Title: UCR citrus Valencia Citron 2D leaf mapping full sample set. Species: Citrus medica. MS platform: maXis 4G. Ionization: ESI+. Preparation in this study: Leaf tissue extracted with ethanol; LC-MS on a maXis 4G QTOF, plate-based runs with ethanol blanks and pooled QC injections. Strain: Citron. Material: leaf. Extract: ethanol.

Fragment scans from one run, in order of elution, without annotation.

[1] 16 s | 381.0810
85.0281 1
116.0667 1
145.0497 1
189.0006 1
201.0087 2
203.0574 2
219.0340 2
233.0340 2
249.0329 1
287.0795 2
290.9978 2
310.0700 1
381.0822 100

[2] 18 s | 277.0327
84.9583 12
97.0374 14
117.0779 12
133.9533 16
141.0559 18
143.1245 15
147.0737 18
148.0618 11
207.0774 12
212.0530 12
229.9654 12
230.9836 24
248.9982 12
277.0320 100

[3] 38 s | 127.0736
85.0282 14
106.9824 9
127.0736 100

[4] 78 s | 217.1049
87.9555 11
89.9398 11
114.0933 12
150.0665 12
168.9839 9
175.9854 11
176.9551 12
180.9882 12
185.9496 13
188.9974 16
192.8936 12
192.9730 9
207.1115 10
217.1085 100

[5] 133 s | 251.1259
137.0587 100
138.0506 14
155.0686 17
161.0055 7
170.9901 8
188.0160 14
209.0443 12
209.0983 8
211.9275 9
224.0201 9
229.0163 10
236.8957 13
237.9291 11
251.1244 19

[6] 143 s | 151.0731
84.9631 8
100.0269 12
122.0227 10
131.0268 14
137.0968 8
144.0593 15
146.0294 6
148.9969 8
151.0731 100

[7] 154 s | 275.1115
133.0249 6
166.9256 6
213.9199 6
215.0707 9
275.1152 100

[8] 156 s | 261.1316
98.9773 5
208.9491 6
217.0112 6
261.1323 100

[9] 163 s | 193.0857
89.0631 9
91.0544 9
124.9952 11
135.0440 11
143.9948 11
145.0092 12
147.0382 16
150.0981 9
157.9749 9
182.0535 9
183.1783 9
185.0687 10
190.9458 11
193.0825 100

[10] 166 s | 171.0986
84.9584 6
98.0177 8
131.0280 7
131.9382 8
132.0056 5
133.0020 8
133.0641 6
134.9752 6
143.9948 6
148.9788 7
149.9426 5
155.9710 8
159.9715 7
171.1010 100

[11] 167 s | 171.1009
84.9597 8
88.9490 10
130.9621 11
134.9586 9
143.9984 7
146.9468 9
148.0144 8
148.9503 7
161.0453 10
165.0620 8
165.9271 7
167.0207 8
171.1004 100

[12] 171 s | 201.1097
147.0441 16
150.9965 15
152.9678 12
153.0419 16
158.9618 19
169.9415 12
176.9705 11
177.0115 18
177.0538 17
177.9819 18
184.0610 14
191.0876 17
198.0221 12
201.1106 100

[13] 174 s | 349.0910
85.0290 10
102.9733 7
147.0370 4
282.0553 4
341.8446 10
343.0227 6
349.0895 100

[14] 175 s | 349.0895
147.0463 5
187.0325 3
192.9895 9
226.8476 4
227.8951 4
287.9719 4
305.9960 6
308.9161 3
345.1721 4
349.0914 100

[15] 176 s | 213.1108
178.0769 6
183.0305 5
186.9354 4
188.9724 3
190.9804 4
191.0105 6
198.9669 5
199.9396 5
200.8792 5
213.1102 100

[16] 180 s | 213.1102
116.9814 5
125.9880 11
143.9949 7
172.9643 4
185.0198 6
193.0053 8
195.1134 7
196.9212 3
201.9243 3
206.9401 3
213.1110 100

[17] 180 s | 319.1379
157.0988 3
237.0301 4
248.9242 3
251.0507 4
255.8029 4
257.1506 4
262.1343 11
272.0045 4
276.0483 4
293.1709 8
309.9392 4
313.8667 5
314.9377 3
319.1384 100

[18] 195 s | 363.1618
234.9559 6
243.1614 7
248.9912 5
282.9765 6
284.0001 9
304.0797 5
305.1598 21
347.3331 11
363.1619 100

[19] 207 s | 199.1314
100.9986 8
115.9632 6
117.9301 6
126.9997 6
136.0360 6
141.0875 8
147.0826 9
158.0040 6
169.0524 10
174.9760 10
176.9770 29
177.1326 10
183.0130 6
199.1334 100

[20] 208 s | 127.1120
109.1003 33
110.1027 9
115.0049 7
117.0122 9
127.1130 100

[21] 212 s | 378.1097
86.0328 26
137.0581 56
138.0645 41
145.0325 26
179.0708 45
180.0751 29
197.0829 100
219.0201 25
219.0663 45
221.0827 26
237.0331 24
253.0323 28
335.8628 22
363.1001 23

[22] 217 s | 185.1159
84.9670 10
89.0434 9
115.9667 10
117.0704 12
120.9823 13
122.8606 11
124.1200 11
128.9538 11
147.0460 19
163.0274 10
172.9601 13
181.0240 17
183.0448 10
185.1140 100

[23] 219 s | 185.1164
111.0803 10
117.9361 7
125.9885 10
128.9574 10
143.0586 8
159.9704 11
162.0175 9
163.9456 10
167.0751 13
174.9722 10
178.9954 8
181.9512 10
182.0668 8
185.1155 100

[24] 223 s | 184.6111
111.0103 4
112.9911 4
129.0270 5
130.9971 5
145.0697 15
149.0811 7
153.0518 4
158.0965 6
164.0965 13
173.1028 100
174.1061 6
175.0630 5
183.0715 7

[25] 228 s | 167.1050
84.9578 11
125.0592 10
125.9886 17
143.9957 13
167.1044 100

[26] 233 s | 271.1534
128.9823 8
149.0624 6
173.0341 6
174.9015 4
183.0392 6
212.0659 4
230.0234 5
245.1276 6
259.0039 4
268.8719 7
271.1521 100

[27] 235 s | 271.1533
119.0471 2
145.0134 1
145.0330 1
167.0063 1
174.9564 1
185.0124 1
186.0294 1
210.9763 1
219.0621 1
236.0318 1
253.0737 1
263.0262 2
268.0683 2
271.1527 100

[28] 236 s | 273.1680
127.0745 5
135.0084 6
180.0360 8
189.9627 5
205.0078 6
253.0657 6
271.1587 11
273.1687 100

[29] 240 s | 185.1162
75.0296 9
84.9570 10
99.0787 5
127.0398 7
145.9897 6
151.9852 3
169.0870 15
180.0191 8
185.1165 100

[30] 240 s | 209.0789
149.9442 7
168.0556 7
191.1430 15
205.0452 8
209.0771 100

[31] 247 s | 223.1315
93.0698 14
109.0750 11
117.0932 9
144.9724 11
147.0474 11
149.0452 9
167.1059 13
174.0105 12
177.0105 14
187.9566 10
204.0802 9
219.0205 10
221.1152 11
223.1304 100

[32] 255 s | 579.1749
153.0173 4
271.0622 100
272.0634 17
433.1153 22
434.1191 10
484.8969 3
517.8441 3
519.9141 3
531.4523 3
579.1702 10

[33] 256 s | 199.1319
90.9475 8
126.9620 5
132.9874 8
134.9985 8
153.9573 7
156.9696 6
158.9662 7
163.1304 10
172.9716 7
176.9714 16
183.1388 8
194.0341 9
195.9721 7
199.1301 100

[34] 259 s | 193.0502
113.9634 6
136.0627 6
137.0636 7
164.0494 5
167.0836 14
169.9485 10
171.0511 9
193.0519 100

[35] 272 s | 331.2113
147.0486 5
202.8873 3
219.8819 3
222.0090 6
235.1299 4
263.8965 3
263.9807 4
282.9243 4
285.0690 4
317.0688 5
318.0785 7
326.8341 5
329.1953 11
331.2120 100

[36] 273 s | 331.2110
97.0261 2
148.0511 2
149.0594 2
151.0736 2
164.0798 2
215.0298 2
263.0587 2
279.1299 2
293.0087 2
317.0717 3
329.0682 2
329.1967 11
329.2346 2
331.2108 100

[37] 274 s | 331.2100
144.0704 1
147.0409 3
149.0634 2
207.0587 1
214.0867 1
217.0896 1
222.0967 1
244.9948 1
312.2350 1
319.0312 1
329.1942 32
331.2097 100

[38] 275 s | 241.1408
159.9429 10
177.0036 9
200.9769 8
241.1407 100

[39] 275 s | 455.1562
109.0348 6
119.0473 14
147.0442 100
148.0525 12
159.0412 7
165.0586 14
171.0018 6
177.0160 6
209.0629 5
229.1501 6
332.9572 6
354.0353 7
395.1015 36
453.1740 7

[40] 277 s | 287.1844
174.0154 6
196.9656 8
207.0251 9
220.9375 4
271.1033 4
281.0226 11
285.2777 8
287.1861 100

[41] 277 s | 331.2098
110.1089 5
123.0856 4
125.0598 3
179.1445 5
197.1600 6
216.9823 4
235.0012 4
287.9205 4
288.0632 4
309.0784 4
325.9288 4
329.1964 30
329.2857 4
331.2102 100

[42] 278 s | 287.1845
132.9612 8
168.9801 6
192.0760 7
194.9078 4
207.0201 9
211.1181 7
219.0178 7
240.9001 6
247.0671 13
247.8952 4
249.0000 7
267.9710 9
277.1020 7
287.1841 100

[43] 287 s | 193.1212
137.0691 12
150.0112 7
151.0935 9
151.9809 9
152.0097 14
171.0163 9
181.0799 11
187.0256 9
193.1221 100

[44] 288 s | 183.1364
95.0842 5
104.0392 5
112.9552 6
113.9649 5
122.1079 5
141.9590 28
145.0663 4
149.0461 6
156.0400 10
156.1331 7
159.9703 14
167.9442 6
178.0628 8
183.1368 100

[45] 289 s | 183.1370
98.9756 2
99.9485 4
125.9614 5
141.9533 9
159.9708 16
160.9658 4
165.0847 4
167.0992 3
167.1444 4
177.9833 4
183.1376 100

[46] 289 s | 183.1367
113.9645 6
138.0435 6
141.9587 17
147.0337 8
157.0580 6
159.9700 23
165.0384 6
165.1308 9
169.0956 6
171.0094 7
174.1108 6
177.0591 15
178.0557 6
183.1377 100

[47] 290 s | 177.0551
118.0358 5
121.0658 13
132.9677 2
133.0639 13
148.0571 6
149.0549 3
151.0686 5
162.0308 2
162.0671 5
164.0411 5
166.0247 3
167.0636 3
177.0562 100

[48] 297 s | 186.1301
85.0493 10
103.0591 12
127.0947 9
128.1055 12
131.9737 10
146.1042 9
163.1150 100
174.9715 9
177.0152 13
181.0156 9
181.1269 21
183.0699 9
184.1025 15
186.1316 17

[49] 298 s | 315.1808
95.0446 61
116.9868 47
142.9344 50
149.0600 100
227.1384 56
255.1567 61

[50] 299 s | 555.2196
209.0792 5
267.0497 5
331.1364 6
390.8711 8
392.6701 6
441.1998 14
477.1920 6
494.2436 8
511.2355 11
512.2255 6
531.5100 6
533.1467 5
537.2139 8
555.2219 100

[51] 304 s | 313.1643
116.9906 10
147.0426 16
149.0567 12
167.0939 8
179.1060 9
187.0026 7
205.0522 6
210.0005 7
210.9604 7
252.9666 9
292.9637 7
300.9528 16
308.0889 9
313.1622 100

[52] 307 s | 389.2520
177.0548 5
183.0338 5
248.9962 5
258.0875 3
268.9219 4
277.1005 4
281.8291 4
299.7298 6
346.1280 4
347.9077 5
353.9316 4
365.0653 5
387.2376 4
389.2516 100

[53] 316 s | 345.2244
158.9307 4
180.0232 6
194.8652 4
265.0817 5
266.0706 6
274.9199 6
283.0769 6
284.7925 8
328.0773 4
343.2038 8
345.2271 100

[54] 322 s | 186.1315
82.9463 12
128.0210 12
140.9979 13
145.1036 21
156.0612 13
158.0650 17
161.0688 13
162.9914 13
163.1162 80
166.9847 14
170.9084 15
177.0195 13
181.1312 16
186.1313 100

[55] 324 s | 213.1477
100.0751 3
135.1154 7
143.9972 5
178.9651 4
193.0430 2
211.1374 2
213.1490 100

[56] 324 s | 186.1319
84.9613 9
117.0415 10
126.9914 10
127.1017 13
142.0709 10
143.9878 9
145.1041 44
152.0656 10
163.1154 100
168.0689 10
174.0833 10
179.0566 11
181.1290 27
186.1339 24

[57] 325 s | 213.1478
155.9509 4
162.0012 4
192.0940 4
199.0397 7
213.1472 100

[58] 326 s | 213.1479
125.9879 23
131.9353 8
149.9395 4
153.1200 6
189.0832 8
190.9510 5
201.0792 8
204.1411 6
213.1460 100

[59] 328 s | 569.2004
144.9781 7
147.0394 6
191.0634 6
221.0990 8
308.0421 8
342.1639 6
358.9541 6
416.9662 7
445.0988 6
447.0270 6
450.0727 9
510.1802 9
535.1072 8
569.1982 100

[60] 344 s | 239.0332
155.9986 20
173.0255 10
224.1219 8
233.9904 12
239.0332 100

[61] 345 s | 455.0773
166.1600 9
205.0215 7
237.0406 12
239.0348 100
239.1627 25
240.0368 6
257.0459 23
275.1247 5
278.9430 7
319.1063 11
355.2186 7
388.9684 6
407.4325 6
451.1521 8

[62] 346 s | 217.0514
119.0446 3
127.0994 3
127.1182 3
129.9780 2
145.0648 2
146.0379 2
158.9940 3
161.0446 3
162.0063 4
174.0311 15
201.8528 4
202.0269 58
203.0235 2
217.0510 100

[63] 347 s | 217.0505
129.9689 6
153.9367 5
159.0093 7
174.0278 11
175.9904 6
177.0097 7
202.0249 58
203.0245 5
217.0513 100

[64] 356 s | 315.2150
151.0655 5
204.9992 3
267.9547 4
313.2024 2
315.2160 100

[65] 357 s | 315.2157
149.0637 6
174.9226 2
182.0224 5
204.0056 4
257.0589 3
291.1536 3
293.0472 4
294.9802 3
311.0501 3
313.1573 2
313.2042 9
315.2149 100

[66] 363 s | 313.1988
123.0430 4
149.0623 5
150.0652 4
167.0522 6
186.9313 8
192.8879 4
202.9955 4
243.0158 6
258.1198 4
266.1694 7
266.9085 4
273.0279 6
311.1864 16
313.1978 100

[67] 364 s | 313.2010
149.0624 6
177.0232 3
190.9872 3
205.1223 3
237.1149 4
252.1318 3
263.0737 3
266.9944 3
270.9355 4
270.9687 3
293.8816 4
296.9478 3
311.1852 4
313.2011 100

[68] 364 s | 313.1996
146.0575 3
168.1174 3
176.9760 3
209.9478 3
223.0807 3
227.9355 4
245.1133 3
246.0864 3
248.0194 3
263.1321 3
267.9175 3
298.1486 4
300.0086 4
313.2006 100

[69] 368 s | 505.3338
147.0445 6
264.0649 11
287.0226 3
311.9662 5
319.0161 4
338.9147 6
360.1238 6
364.0236 2
391.9940 3
479.1678 5
486.1957 4
498.5836 3
502.8843 3
505.3345 100

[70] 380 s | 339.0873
195.0142 2
238.9837 4
239.1702 3
240.0308 4
254.0184 20
255.0185 6
259.0322 3
273.0955 3
283.1331 4
292.2327 3
298.8326 2
306.9211 3
337.1073 20
339.0841 100

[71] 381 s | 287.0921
85.0662 6
147.0457 3
159.0480 2
167.0957 3
202.0311 3
203.0336 36
204.0370 7
220.0851 2
228.9340 2
230.9800 2
248.0816 2
267.1953 2
285.0913 2
287.0913 100

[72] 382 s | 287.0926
85.0648 10
123.1147 1
132.0504 2
147.0446 2
159.0477 2
160.0457 2
175.0457 2
201.0175 1
202.8860 2
203.0339 37
204.0439 2
210.0285 2
237.0337 2
287.0921 100

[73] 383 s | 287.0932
131.0477 10
162.0196 5
172.9536 3
201.0155 4
203.0338 35
204.0352 6
229.0552 6
231.0329 4
242.0671 4
252.0874 4
275.1578 5
280.0594 4
283.9485 4
287.0942 100

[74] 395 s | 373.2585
114.0704 4
130.0254 6
174.9692 6
197.0813 7
248.0523 6
330.2582 12
371.1946 10
371.2386 21
373.2546 100

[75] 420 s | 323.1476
184.8268 4
221.0197 4
245.1063 4
257.7269 7
262.0743 7
273.0047 3
287.1035 6
297.0746 4
318.9003 4
323.1484 100

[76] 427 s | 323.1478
197.1327 6
236.1126 7
242.9079 5
263.0284 8
269.9531 13
276.0212 4
278.9363 7
293.9533 12
321.2187 9
323.1486 100

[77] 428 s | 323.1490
147.0413 7
183.0382 5
195.0485 9
215.9290 9
259.9485 9
285.1820 11
293.9017 7
294.9234 6
321.1328 4
323.1491 100

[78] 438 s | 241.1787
81.0309 100
113.0319 7
139.0738 53
142.0646 7
153.0922 29
157.0164 5
160.0690 5
169.0502 9
173.0128 6
176.0384 8
183.1377 31
195.0222 6
203.1577 9
231.1678 6

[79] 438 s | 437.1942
155.0685 5
260.0513 8
277.9952 9
278.0518 7
295.1769 8
313.2072 11
340.1417 5
340.9279 7
375.0453 9
389.8804 7
415.1942 6
432.9312 11
435.2072 7
437.1930 100

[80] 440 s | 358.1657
147.0364 2
156.0341 7
173.0283 2
198.0406 2
219.0218 2
219.0511 4
228.0613 3
237.7588 2
244.0995 2
277.1357 5
329.1054 2
335.1477 2
355.2457 2
358.1659 100

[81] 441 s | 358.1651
93.0750 3
130.9989 5
147.0311 2
149.0120 3
156.0374 7
173.0240 4
191.0172 3
219.0532 4
219.1116 3
228.0572 4
237.0659 3
277.1393 11
293.0491 3
358.1643 100

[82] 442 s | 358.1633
130.9991 5
150.8391 4
155.0276 7
156.0372 7
215.0209 5
228.0569 10
229.0589 5
243.9374 5
266.9936 4
277.1412 5
298.1475 5
321.8497 6
321.9259 4
358.1686 100

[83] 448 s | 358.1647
91.0517 3
147.0316 3
149.0134 4
156.0386 6
201.1467 3
203.0263 5
205.1115 3
237.0338 3
277.1393 11
293.0624 4
294.0781 4
317.1820 4
335.1916 3
358.1653 100

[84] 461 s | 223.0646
180.1211 7
186.0295 15
187.9878 10
190.8671 11
190.9989 8
191.9978 7
199.9708 9
207.0341 23
209.0131 10
211.0193 9
212.1483 12
216.9459 8
220.9850 9
223.0649 100

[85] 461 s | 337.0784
266.0205 12
268.9887 9
313.9478 14
316.0082 5
334.7341 7
337.0771 100

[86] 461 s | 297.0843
126.9449 37
143.0971 46
203.0002 39
213.0077 55
225.0431 54
244.0231 42
265.0268 42
266.0183 39
267.0062 88
268.9984 54
281.0437 49
282.0454 39
283.0327 100
285.0434 39

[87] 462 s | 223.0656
95.0880 7
105.0327 4
147.0415 5
153.9773 5
163.9407 4
195.0356 20
197.0184 8
197.0411 9
203.1428 6
207.0327 16
207.2118 5
209.0171 11
221.2023 5
223.0655 100

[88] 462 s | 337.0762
171.0343 6
179.0158 8
192.0009 7
194.9939 4
227.1349 6
337.0774 100

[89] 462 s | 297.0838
138.0677 36
208.0437 35
208.9997 25
224.9645 32
225.0298 29
225.0418 40
248.9892 30
260.9094 36
267.0000 100
279.9674 33
281.0606 27
282.0495 48
284.0249 25

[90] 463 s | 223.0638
129.0569 9
135.0537 10
139.0733 13
153.9569 9
167.0586 8
187.0294 25
187.2158 14
194.9695 10
205.1016 14
205.9693 8
207.0326 12
209.0158 18
212.0052 20
223.0646 100

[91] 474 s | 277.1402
93.0672 8
109.0997 20
131.0870 10
147.0287 16
149.0153 8
156.0372 25
161.1357 10
167.0240 8
192.0231 8
202.0218 8
203.0235 17
220.9112 7
253.9952 12
277.1397 100
